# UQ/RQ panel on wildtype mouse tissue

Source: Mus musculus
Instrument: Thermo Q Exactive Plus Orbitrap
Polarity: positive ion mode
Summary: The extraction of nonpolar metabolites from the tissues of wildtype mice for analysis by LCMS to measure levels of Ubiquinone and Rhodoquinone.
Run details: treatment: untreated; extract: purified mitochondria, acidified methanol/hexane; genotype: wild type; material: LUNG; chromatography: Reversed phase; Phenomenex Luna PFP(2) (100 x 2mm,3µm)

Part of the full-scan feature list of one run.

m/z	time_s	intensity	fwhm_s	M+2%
748.525	232	1.6e4	3	-
837.541	232	3.9e4	75	-
906.603	233	1.2e4	39	-
621.439	234	1.4e4	10	-
905.596	235	2.1e4	71	-
841.559	235	2.0e4	4	-
603.536	235	4.0e4	27	-
804.562	235	3.7e4	3	-
774.542	235	3.3e4	6	-
952.772	235	3.2e4	9	-
747.581	235	3.1e4	20	-
814.672	235	2.9e4	9	-
828.545	235	2.9e4	4	-
914.767	235	2.7e4	9	-
830.562	235	2.6e4	4	-
922.727	235	2.5e4	4	-
820.618	235	2.3e4	14	-
884.752	235	2.0e4	7	-
856.583	235	1.9e4	6	-
866.661	235	1.6e4	4	-
941.794	235	1.4e4	4	-
860.742	235	1.4e4	4	-
898.734	235	1.3e4	5	-
654.551	235	1.2e4	5	-
950.761	236	2.3e4	3	-
892.684	236	2.0e4	4	-
940.771	236	1.8e4	12	-
978.785	236	1.8e4	12	-
912.778	236	1.6e4	8	-
800.559	236	1.4e4	4	-
717.547	236	1.3e4	6	-
854.568	236	1.3e4	6	-
859.706	236	1.2e4	9	-
726.536	237	2.4e4	6	-
623.503	237	1.3e4	11	-
651.535	237	1.3e4	12	-
819.603	237	2.2e4	14	-
838.542	239	3.1e4	23	-
941.781	239	1.2e4	4	-
774.554	239	3.5e4	4	-
742.547	239	2.3e4	9	-
858.707	239	2.1e4	7	-
797.554	239	1.9e4	7	-
694.024	239	1.7e4	2	-
915.763	239	1.3e4	10	-
874.716	240	2.9e4	9	-
824.619	240	1.7e4	9	-
847.630	240	1.6e4	14	-
653.546	240	1.2e4	9	-
818.598	240	4.1e4	30	-
832.610	240	2.3e4	3	-
903.765	240	2.2e4	14	-
930.793	240	1.9e4	8	-
726.543	241	3.0e4	14	-
606.463	241	2.6e4	6	-
669.333	241	1.4e4	6	-
748.533	242	3.8e4	10	-
603.453	242	1.9e4	4	-
852.425	242	1.6e4	10	-
938.458	242	1.6e4	7	-
692.403	242	2.6e4	6	-
798.537	242	2.3e4	12	-
775.560	242	2.2e4	10	-
605.400	242	1.8e4	5	-
876.657	242	1.6e4	5	-
652.532	242	1.6e4	4	-
743.544	242	1.2e4	10	-
835.605	243	3.2e4	7	-
767.542	243	3.0e4	18	-
879.502	243	2.0e4	3	-
815.535	243	1.4e4	4	-
690.521	243	1.6e4	6	-
737.573	243	1.6e4	4	-
701.410	243	1.2e4	8	-
740.547	244	2.2e4	11	-
938.444	244	1.9e4	7	-
952.602	244	1.7e4	4	-
645.380	244	1.4e4	8	-
834.237	244	1.3e4	15	-
766.385	244	1.3e4	7	-
676.520	244	1.3e4	9	-
833.439	245	3.5e4	12	-
731.572	245	3.1e4	9	-
701.554	245	2.4e4	2	-
795.459	245	1.7e4	4	-
864.511	245	1.6e4	7	-
704.536	245	3.5e4	4	-
908.540	245	2.8e4	6	-
649.481	245	2.5e4	7	-
638.657	245	2.3e4	12	-
612.180	245	1.7e4	5	-
962.709	245	1.4e4	6	-
603.533	246	3.2e4	7	-
798.549	246	2.4e4	12	-
839.125	246	1.9e4	7	-
823.608	247	2.3e4	5	-
618.420	247	1.9e4	6	-
820.486	247	1.5e4	6	-
662.410	247	1.3e4	7	-
662.505	247	1.2e4	5	-
645.498	247	4.1e4	14	-
838.643	247	3.5e4	3	-
731.561	247	3.1e4	4	-
795.440	247	3.0e4	6	-
715.539	247	2.6e4	5	-
604.393	247	2.6e4	9	-
710.495	247	2.2e4	5	-
605.404	247	2.2e4	13	-
721.479	247	2.0e4	4	-
650.495	247	1.9e4	7	-
614.370	247	1.9e4	3	-
655.377	247	1.8e4	6	-
778.214	247	1.7e4	2	-
685.505	247	1.3e4	4	-
964.710	247	1.2e4	4	-
611.627	248	3.7e4	12	-
674.504	248	3.5e4	10	-
879.490	248	2.8e4	6	-
749.543	248	2.5e4	3	-
643.372	248	2.0e4	6	-
881.280	248	1.7e4	4	-
679.998	248	1.4e4	7	-
702.404	248	1.3e4	9	-
766.066	248	1.3e4	8	-
686.201	248	1.3e4	17	-
638.538	248	2.2e4	7	-
904.703	248	2.0e4	5	-
609.491	248	1.7e4	3	-
709.020	248	1.3e4	9	-
637.487	248	1.3e4	7	-
684.555	249	3.9e4	6	-
608.473	249	3.2e4	6	-
846.620	249	3.1e4	12	-
654.537	249	3.1e4	2	-
607.478	249	2.5e4	9	-
669.523	249	1.4e4	5	-
639.482	249	1.3e4	6	-
972.720	249	1.2e4	4	-
649.500	250	3.9e4	4	-
949.647	250	3.2e4	2	-
818.617	250	3.1e4	13	-
876.668	250	2.9e4	14	-
932.865	250	2.2e4	14	-
866.660	250	2.0e4	8	-
862.658	250	1.6e4	6	-
622.433	250	1.6e4	10	-
817.601	250	1.4e4	5	-
988.702	250	1.4e4	6	-
767.062	250	1.3e4	8	-
714.544	250	3.9e4	9	-
693.453	250	3.5e4	6	-
740.558	250	3.0e4	7	-
613.508	250	2.7e4	20	-
884.672	250	2.5e4	4	-
632.636	250	2.4e4	7	-
824.609	250	2.2e4	10	-
841.642	250	1.9e4	4	-
641.468	250	1.8e4	7	-
713.057	250	1.3e4	19	-
862.492	250	1.3e4	6	-
653.343	251	4.0e4	6	-
810.109	251	3.9e4	15	-
867.651	251	3.9e4	7	-
626.488	251	3.9e4	12	-
742.559	251	3.6e4	9	-
730.425	251	3.5e4	8	-
697.522	251	3.0e4	11	-
802.599	251	2.7e4	4	-
708.029	251	2.4e4	13	-
921.705	251	1.9e4	11	-
797.526	251	1.4e4	6	-
763.508	251	1.4e4	4	-
753.055	251	1.3e4	4	-
692.528	251	3.4e4	20	-
741.560	251	2.6e4	8	-
854.585	251	2.4e4	13	-
634.982	251	1.9e4	9	-
897.165	251	1.9e4	12	-
624.473	251	1.8e4	6	-
930.665	251	1.3e4	3	-
704.524	252	3.5e4	5	-
657.526	252	3.5e4	9	-
715.551	252	3.3e4	4	-
668.542	252	3.0e4	6	-
743.570	252	2.9e4	8	-
828.620	252	2.4e4	7	-
843.607	252	2.1e4	7	-
918.687	252	2.1e4	11	-
969.690	252	2.0e4	6	-
972.708	252	1.9e4	7	-
620.963	252	1.3e4	11	-
926.178	252	1.3e4	6	-
751.056	252	1.3e4	4	-
701.401	253	3.8e4	13	-
936.558	253	3.3e4	6	-
774.431	253	3.2e4	7	-
830.628	253	3.1e4	18	-
860.671	253	3.1e4	9	-
743.563	253	3.1e4	14	-
671.503	253	2.8e4	13	-
